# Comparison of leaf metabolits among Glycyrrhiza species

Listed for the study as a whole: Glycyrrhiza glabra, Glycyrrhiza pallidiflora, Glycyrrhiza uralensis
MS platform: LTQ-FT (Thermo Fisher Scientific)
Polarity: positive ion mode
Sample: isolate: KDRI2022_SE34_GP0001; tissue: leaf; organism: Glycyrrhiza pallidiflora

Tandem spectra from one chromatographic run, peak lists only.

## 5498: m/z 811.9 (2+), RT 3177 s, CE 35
strong (>30%): 680.3 681.1 736.8 737.5
medium (5-30%): 666.3 667.0 723.1 728.6 788.7 793.7 802.3 995.5 1066.5 1164.6 1165.6 1166.6 1222.6 1223.6
weak (<5%): 789.5 794.5 1065.5 1067.5

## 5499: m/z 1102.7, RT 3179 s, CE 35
strong (>30%): 665.3 666.3 1084.7
medium (5-30%): 339.2 485.4 486.3 607.3 608.3 647.3 648.4 892.4 893.6 971.4 1044.5
weak (<5%): 311.3 487.3 504.8 632.3 875.5 891.3 989.6 1083.6

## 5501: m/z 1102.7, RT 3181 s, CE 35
strong (>30%): 647.3 648.4 665.3 666.3 1044.6 1084.7
medium (5-30%): 339.2 485.2 486.3 487.1 607.3 608.3 632.3 892.5 893.3 971.5 989.4 1083.9
weak (<5%): 504.2 745.1 876.3 1074.2

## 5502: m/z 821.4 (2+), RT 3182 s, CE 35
strong (>30%): 668.7 682.5 799.2 804.6 812.7 1133.5 1169.4 1226.5 1246.5
medium (5-30%): 478.2 577.4 676.9 690.8 693.5 734.0 738.8 739.5 803.8 1134.5 1170.5 1227.6 1247.6

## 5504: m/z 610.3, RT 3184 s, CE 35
strong (>30%): 397.2 398.3 448.2 449.2
medium (5-30%): 195.0 236.1 365.2 366.2 368.2 436.2 437.3 577.3 578.3
weak (<5%): 174.2 196.0 224.2 336.2 369.3 434.3 435.5 591.4 592.3

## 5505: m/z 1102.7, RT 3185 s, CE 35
strong (>30%): 647.3 665.3 666.4 1084.7
medium (5-30%): 339.2 485.3 486.4 487.3 504.4 607.3 608.4 632.5 648.4 835.5 891.4 892.5 893.4 971.5 1044.5 1083.6
weak (<5%): 340.2 633.3

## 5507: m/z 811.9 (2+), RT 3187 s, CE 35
strong (>30%): 680.3 736.9 737.6
medium (5-30%): 666.3 667.1 681.0 722.8 723.6 728.1 788.6 794.1 802.2 1066.5 1164.6 1165.6 1166.6 1222.6
weak (<5%): 793.4 995.5 1065.5 1221.6 1223.6

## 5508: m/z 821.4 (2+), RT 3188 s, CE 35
strong (>30%): 668.5 682.2 682.9 733.6 739.0 804.5 812.7 1133.5 1169.5 1226.5 1246.6
medium (5-30%): 396.2 478.3 677.2 691.0 725.0 799.1 803.9 813.5 1170.5 1227.6 1247.6

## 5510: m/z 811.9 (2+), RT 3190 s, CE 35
strong (>30%): 680.3 681.0 736.8 737.5
medium (5-30%): 666.3 667.0 722.8 723.6 728.5 788.7 793.7 794.6 802.3 1066.5 1067.5 1164.5 1165.6 1166.6 1222.6 1223.5
weak (<5%): 789.5 995.4

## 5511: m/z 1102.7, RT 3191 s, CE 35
strong (>30%): 647.3 648.3 665.3 666.4 1044.4 1084.7
medium (5-30%): 339.3 485.3 486.3 607.2 608.3 632.3 892.4 893.4 971.4 989.4 1083.8
weak (<5%): 487.2 536.2 633.4 875.5 1043.4

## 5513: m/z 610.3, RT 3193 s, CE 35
strong (>30%): 397.3 398.3 448.2 449.2
medium (5-30%): 195.1 236.2 365.2 366.3 368.2 436.2 577.3 578.3
weak (<5%): 174.2 196.2 224.1 369.2 434.2 435.5 437.3 591.3 592.3 593.2

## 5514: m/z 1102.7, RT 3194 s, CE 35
strong (>30%): 665.3 666.4 1084.6
medium (5-30%): 391.2 485.3 486.2 487.3 607.4 608.3 633.3 647.3 648.3 892.5 893.4 971.4 1044.5
weak (<5%): 504.3 515.3 536.3 875.6 1043.5 1083.3

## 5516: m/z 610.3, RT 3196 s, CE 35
strong (>30%): 397.2 398.3 448.2 449.2
medium (5-30%): 195.1 236.2 365.2 366.2 368.2 436.1 437.3 577.3 578.3
weak (<5%): 174.1 196.2 224.2 337.2 369.2 404.4 434.2 592.3 593.2

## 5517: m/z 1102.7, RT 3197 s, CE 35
strong (>30%): 665.3 666.4 1084.6
medium (5-30%): 339.1 485.4 486.3 607.4 608.3 647.2 648.4 892.4 893.5 971.4 989.4 1044.4
weak (<5%): 340.2 487.2 504.3 536.4 620.3 746.4 858.1

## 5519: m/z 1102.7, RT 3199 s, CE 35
strong (>30%): 647.4 648.3 665.3 666.4 1084.7
medium (5-30%): 339.3 485.3 486.3 487.4 505.4 607.2 608.3 892.4 893.4 971.4 989.5 1044.4 1083.9
weak (<5%): 391.6 504.4 536.4 746.4

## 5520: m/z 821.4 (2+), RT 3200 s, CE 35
strong (>30%): 478.2 668.5 682.2 682.9 691.0 693.4 725.1 733.7 738.9 799.2 804.3 812.4 813.1 1133.5 1169.5 1226.5 1227.5 1246.6 1247.6
medium (5-30%): 396.2 676.9 1170.6

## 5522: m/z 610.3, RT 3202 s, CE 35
strong (>30%): 397.2 398.2 448.2 449.2
medium (5-30%): 195.1 236.2 365.3 366.3 368.2 436.1 437.2 577.3 578.4
weak (<5%): 174.1 196.1 224.1 348.2 369.2 404.4 434.2 592.3 593.4

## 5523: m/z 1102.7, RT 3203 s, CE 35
strong (>30%): 665.3 666.4 1084.5
medium (5-30%): 391.3 485.3 486.2 487.2 607.3 608.3 647.3 648.4 892.5 893.3 971.5 989.5 1043.4 1044.4
weak (<5%): 339.2 357.2 372.3 504.5 835.4

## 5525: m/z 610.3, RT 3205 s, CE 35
strong (>30%): 397.3 398.3 448.2 449.2
medium (5-30%): 195.2 236.2 365.3 366.2 368.2 436.2 577.3 578.3
weak (<5%): 174.2 196.1 224.2 336.2 348.2 369.2 434.2 437.3 592.3 593.3

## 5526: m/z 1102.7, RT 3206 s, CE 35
strong (>30%): 665.3 666.4 1084.7
medium (5-30%): 339.2 485.3 486.2 487.3 536.3 607.3 608.3 633.3 647.4 648.5 891.6 892.5 893.6 971.2 989.1 989.7 1044.5
weak (<5%): 357.3 504.3

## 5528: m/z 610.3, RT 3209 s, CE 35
strong (>30%): 397.2 398.3 448.2 449.3
medium (5-30%): 195.1 236.2 365.2 366.3 368.2 436.1 437.2 577.3 578.3
weak (<5%): 174.2 192.2 196.2 224.1 337.3 369.3 434.2 592.3 593.2

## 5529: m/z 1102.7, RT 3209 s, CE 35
strong (>30%): 648.3 665.3 666.3 1044.5 1084.6
medium (5-30%): 339.1 357.4 485.4 486.3 487.3 607.3 608.3 647.3 892.5
weak (<5%): 598.5 620.4 730.7 835.3 893.4 971.2 989.5 1083.4

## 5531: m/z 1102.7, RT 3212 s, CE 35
strong (>30%): 665.2 666.3 1084.7
medium (5-30%): 485.2 486.3 537.3 599.4 607.5 608.4 632.4 647.3 648.4 892.5 893.5 971.6 989.6 1043.6 1044.5 1084.1
weak (<5%): 638.3 667.0 731.3

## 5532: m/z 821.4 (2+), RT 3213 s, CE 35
strong (>30%): 668.5 682.5 739.0 799.2 804.3 812.8 1133.5 1169.5 1226.5 1227.5 1246.6
medium (5-30%): 478.3 577.4 677.1 691.1 725.2 733.4 791.8 962.4 1070.5 1134.5 1247.6

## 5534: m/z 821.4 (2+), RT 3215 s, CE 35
strong (>30%): 668.3 682.5 738.8 804.6 812.7 813.6 1133.5 1169.5 1226.5 1246.7
medium (5-30%): 396.3 478.3 648.4 669.0 677.1 691.1 702.2 725.1 799.2 1170.6 1227.6 1247.7

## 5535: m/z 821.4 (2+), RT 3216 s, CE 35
strong (>30%): 478.3 668.5 677.0 682.5 702.1 725.1 733.3 738.7 799.1 804.2 812.3 813.1 1133.4 1169.5 1226.5 1246.6
medium (5-30%): 648.4 804.9 962.4 1070.4 1170.4 1227.5

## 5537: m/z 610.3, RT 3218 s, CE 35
strong (>30%): 397.3 448.2
medium (5-30%): 195.1 236.2 365.2 368.2 398.3 436.1 449.3 577.3 578.3
weak (<5%): 174.2 224.2 336.2 348.2 366.2 369.2 404.2 434.2 437.2 591.3 592.3

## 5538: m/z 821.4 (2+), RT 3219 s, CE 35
strong (>30%): 668.2 677.0 682.6 733.5 739.1 799.1 804.1 812.7 1133.5 1169.6 1226.5 1246.5
medium (5-30%): 478.4 648.3 668.9 691.2 702.1 724.9 805.0 962.5 1134.6 1227.6

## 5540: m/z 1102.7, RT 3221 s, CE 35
strong (>30%): 665.3 666.3 1044.6 1084.7
medium (5-30%): 339.2 485.3 486.4 504.2 505.4 607.3 608.4 647.2 648.4 892.4 893.4 971.5 989.5 1043.6 1074.5
weak (<5%): 357.3 372.4 874.5

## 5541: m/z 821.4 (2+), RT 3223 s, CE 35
strong (>30%): 668.5 682.4 733.5 804.2 812.8 1133.5 1169.6 1226.5 1227.7 1246.6
medium (5-30%): 478.3 660.0 673.7 691.1 702.1 724.9 739.1 791.0 798.9 804.9 962.4 1247.7

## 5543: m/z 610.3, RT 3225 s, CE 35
strong (>30%): 397.3 448.2
medium (5-30%): 195.1 236.2 365.3 368.2 398.3 436.1 449.2 577.3 578.3
weak (<5%): 174.2 224.2 348.2 366.2 369.3 380.2 404.2 434.2 437.2 591.3 592.3

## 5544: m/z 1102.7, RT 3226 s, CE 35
strong (>30%): 665.3 666.3 1084.6
medium (5-30%): 339.2 485.3 486.3 607.3 608.3 647.3 648.3 891.5 892.5 893.5 971.5 989.5 1043.5 1044.5 1083.5
weak (<5%): 487.4 504.3 505.3 970.6

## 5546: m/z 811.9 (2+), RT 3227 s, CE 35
strong (>30%): 680.2 681.0 736.8 737.4
medium (5-30%): 666.7 722.8 723.5 728.1 738.0 788.7 789.6 793.7 794.4 802.2 995.4 1066.5 1067.5 1164.5 1165.5 1166.6 1222.6 1223.6

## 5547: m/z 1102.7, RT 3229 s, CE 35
strong (>30%): 665.3 666.4 1044.4 1084.5
medium (5-30%): 339.3 485.4 486.3 504.4 607.4 608.5 647.4 648.4 746.1 892.4 893.5 971.5
weak (<5%): 487.2 514.2 536.2 988.9 1043.4 1074.5

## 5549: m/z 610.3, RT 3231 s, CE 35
strong (>30%): 397.3 398.3 448.2 449.2
medium (5-30%): 195.1 236.2 365.2 366.3 368.2 436.2 437.3 577.3 578.3
weak (<5%): 174.1 196.1 224.2 336.3 369.3 434.2 435.5 592.3 593.4

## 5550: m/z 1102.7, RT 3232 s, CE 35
strong (>30%): 665.2 666.3 1084.7
medium (5-30%): 485.3 486.3 514.3 607.4 608.3 647.3 648.3 891.7 892.6 971.4 989.5 1044.3 1084.1
weak (<5%): 339.3 487.2 598.3 633.4 746.4 834.6

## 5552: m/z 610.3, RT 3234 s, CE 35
strong (>30%): 397.3 448.3
medium (5-30%): 195.1 236.2 365.2 366.3 368.3 398.3 436.2 449.3 577.3 578.3
weak (<5%): 174.2 192.1 196.2 224.2 369.3 404.2 434.2 437.3 591.3 592.3

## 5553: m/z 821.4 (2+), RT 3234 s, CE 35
strong (>30%): 668.6 682.5 738.8 799.2 804.5 812.7 1133.5 1169.5 1226.5 1246.6
medium (5-30%): 478.4 583.4 648.4 677.3 691.1 725.0 733.6 803.8 1134.5 1170.5 1227.6 1247.7

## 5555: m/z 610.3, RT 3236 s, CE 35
strong (>30%): 397.3 448.2 449.3
medium (5-30%): 195.1 236.2 365.2 366.2 368.2 398.3 436.2 577.3 578.3
weak (<5%): 174.1 192.1 196.1 224.2 336.2 369.2 380.2 434.2 437.2 592.3

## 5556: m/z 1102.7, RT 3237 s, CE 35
strong (>30%): 648.4 665.3 666.3 1084.7
medium (5-30%): 339.2 485.3 486.3 504.4 607.2 608.4 647.3 746.4 834.5 892.4 893.4 971.5 989.6 1044.5 1083.6
weak (<5%): 487.4 633.4 1043.5

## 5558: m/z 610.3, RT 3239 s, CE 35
strong (>30%): 397.3 448.2
medium (5-30%): 195.1 236.2 365.3 368.2 398.3 436.1 449.2 577.3 578.3
weak (<5%): 174.1 224.2 336.2 348.2 366.3 369.2 380.3 434.2 437.2 591.3 592.3

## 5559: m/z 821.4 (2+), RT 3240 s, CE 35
strong (>30%): 668.6 682.5 738.8 804.2 812.8 1226.6 1246.7
medium (5-30%): 478.3 648.4 677.1 690.9 702.1 739.6 747.5 799.2 805.1 813.5 1133.5 1169.4 1170.5 1227.5 1247.6

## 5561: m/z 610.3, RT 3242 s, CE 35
strong (>30%): 397.3 398.3 448.2 449.2
medium (5-30%): 195.1 236.2 365.3 366.3 368.2 436.2 437.3 577.3 578.3
weak (<5%): 174.2 224.3 237.3 369.3 380.2 434.2 591.4 592.3 593.2

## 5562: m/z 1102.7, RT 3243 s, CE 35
strong (>30%): 665.3 666.3 1084.8
medium (5-30%): 339.2 485.2 486.3 487.3 607.4 608.3 647.3 648.3 892.4 893.4 971.5 1043.5 1044.4 1083.8
weak (<5%): 536.3 598.5 746.4 989.5 1074.6

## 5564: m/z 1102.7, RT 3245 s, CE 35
strong (>30%): 647.3 648.4 665.3 666.4 1084.7
medium (5-30%): 485.3 486.4 504.3 598.3 599.3 607.2 608.4 891.9 892.5 893.4 971.5 989.6 1044.4 1074.6 1083.8
weak (<5%): 505.4 537.0

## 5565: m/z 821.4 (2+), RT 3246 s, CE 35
strong (>30%): 668.6 677.1 682.3 683.0 733.6 739.1 804.2 812.7 1169.5 1226.5 1246.6
medium (5-30%): 478.3 690.8 702.1 725.0 799.2 805.0 813.6 1133.5 1170.5 1227.5 1247.6

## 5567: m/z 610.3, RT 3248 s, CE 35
strong (>30%): 397.2 448.2
medium (5-30%): 195.1 236.2 365.3 368.2 398.2 436.2 449.2 577.3 578.3
weak (<5%): 174.1 192.2 224.3 366.3 369.3 380.3 413.3 434.2 437.2 591.3 592.2

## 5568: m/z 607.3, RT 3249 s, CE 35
strong (>30%): 395.2
medium (5-30%): 363.2 396.2
weak (<5%): 227.2 265.2 575.2 591.3

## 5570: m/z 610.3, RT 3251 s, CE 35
strong (>30%): 397.2 448.2
medium (5-30%): 195.1 236.2 365.2 366.2 368.2 398.2 436.2 449.2 577.3 578.3
weak (<5%): 174.1 224.1 336.2 348.2 369.2 380.3 434.2 437.2 591.3 592.3

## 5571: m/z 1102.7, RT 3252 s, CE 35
strong (>30%): 665.3 666.4 1044.3 1084.7
medium (5-30%): 339.2 485.3 486.3 487.4 504.3 514.3 536.1 607.2 608.4 647.2 648.4 892.4 893.5 971.4 1083.8
weak (<5%): 372.3 834.3 989.5

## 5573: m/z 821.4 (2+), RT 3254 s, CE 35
strong (>30%): 668.6 682.5 725.1 733.6 739.1 799.2 803.8 804.6 812.4 813.1 1133.6 1169.5 1226.5 1227.5 1246.6
medium (5-30%): 478.2 648.4 676.9 691.0 702.1 1134.6 1170.6

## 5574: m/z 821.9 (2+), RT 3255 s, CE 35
strong (>30%): 668.6 682.5 739.2 804.3 812.8
medium (5-30%): 478.3 690.8 691.5 702.2 724.9 791.4 799.2 805.0 813.6 1133.5 1134.5 1169.5 1170.5 1226.6 1227.5 1246.6 1247.6

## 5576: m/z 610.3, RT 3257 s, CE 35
strong (>30%): 397.2 398.3 448.2 449.3
medium (5-30%): 195.1 236.2 365.2 366.3 368.3 436.2 437.3 577.3 578.4
weak (<5%): 174.2 196.2 224.2 348.2 369.3 380.4 434.2 592.3 593.4

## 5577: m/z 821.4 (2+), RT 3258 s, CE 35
strong (>30%): 668.3 677.2 682.5 690.9 725.1 739.2 804.5 812.7 1133.6 1169.6 1226.5 1246.6
medium (5-30%): 396.2 478.2 669.0 733.7 798.9 803.7 813.5 1170.6 1227.6 1247.6

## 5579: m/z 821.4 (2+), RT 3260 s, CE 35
strong (>30%): 668.5 677.2 682.3 702.0 725.2 733.7 738.8 739.5 799.1 803.8 804.6 812.4 813.0 1133.6 1169.5 1170.5 1226.5 1227.6 1246.6
medium (5-30%): 577.3 648.4 1247.6

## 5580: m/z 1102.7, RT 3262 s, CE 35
strong (>30%): 665.3 666.3 1084.6
medium (5-30%): 339.3 485.3 486.3 504.2 599.3 607.2 608.4 647.3 648.4 892.4 893.3 971.6 989.6 1044.6 1074.7
weak (<5%): 746.4 835.0 860.5 1044.0

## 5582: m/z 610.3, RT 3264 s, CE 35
strong (>30%): 397.2 448.2 449.2
medium (5-30%): 195.1 236.1 365.2 366.3 368.2 398.3 436.1 577.3 578.3
weak (<5%): 174.1 192.1 196.2 224.1 336.2 369.3 434.2 437.3 591.3 592.3

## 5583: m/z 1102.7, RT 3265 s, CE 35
strong (>30%): 665.3 666.2 1084.6
medium (5-30%): 339.4 391.2 485.4 486.3 487.4 607.3 608.4 647.2 648.4 892.2 893.4 1043.9 1044.5
weak (<5%): 536.2 537.4 633.5 874.7 876.3 971.6

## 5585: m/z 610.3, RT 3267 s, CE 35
strong (>30%): 397.2 448.2
medium (5-30%): 195.1 236.2 365.3 368.2 398.2 436.2 449.2 577.3 578.4
weak (<5%): 174.2 224.2 348.2 366.3 369.2 404.3 434.2 435.6 437.2 591.3 592.3

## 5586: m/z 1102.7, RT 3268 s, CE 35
strong (>30%): 665.3 666.3 1084.6
medium (5-30%): 485.3 486.3 607.4 608.5 647.3 648.4 892.5 893.5 971.2 989.6 1043.7 1044.4 1083.7
weak (<5%): 339.3 391.2 487.4 620.3 834.4 891.7

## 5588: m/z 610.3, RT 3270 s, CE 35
strong (>30%): 397.3 448.2 449.2
medium (5-30%): 195.1 236.1 365.2 366.3 368.2 398.3 436.1 577.3 578.3
weak (<5%): 174.1 196.1 224.2 336.2 348.2 367.5 369.2 434.2 437.3 592.3

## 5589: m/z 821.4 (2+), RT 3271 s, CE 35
strong (>30%): 668.4 682.5 725.0 738.8 804.5 812.7 1133.6 1169.5 1226.5 1246.5
medium (5-30%): 478.2 577.5 669.0 676.9 690.8 702.0 739.5 803.9 962.5 1170.6 1227.6 1247.6

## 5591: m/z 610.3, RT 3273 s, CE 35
strong (>30%): 397.2 448.2 449.2
medium (5-30%): 195.1 236.2 365.3 368.2 398.2 436.1 577.3 578.3
weak (<5%): 174.1 224.1 366.3 369.3 404.2 413.3 434.2 437.3 591.3 592.3 593.3
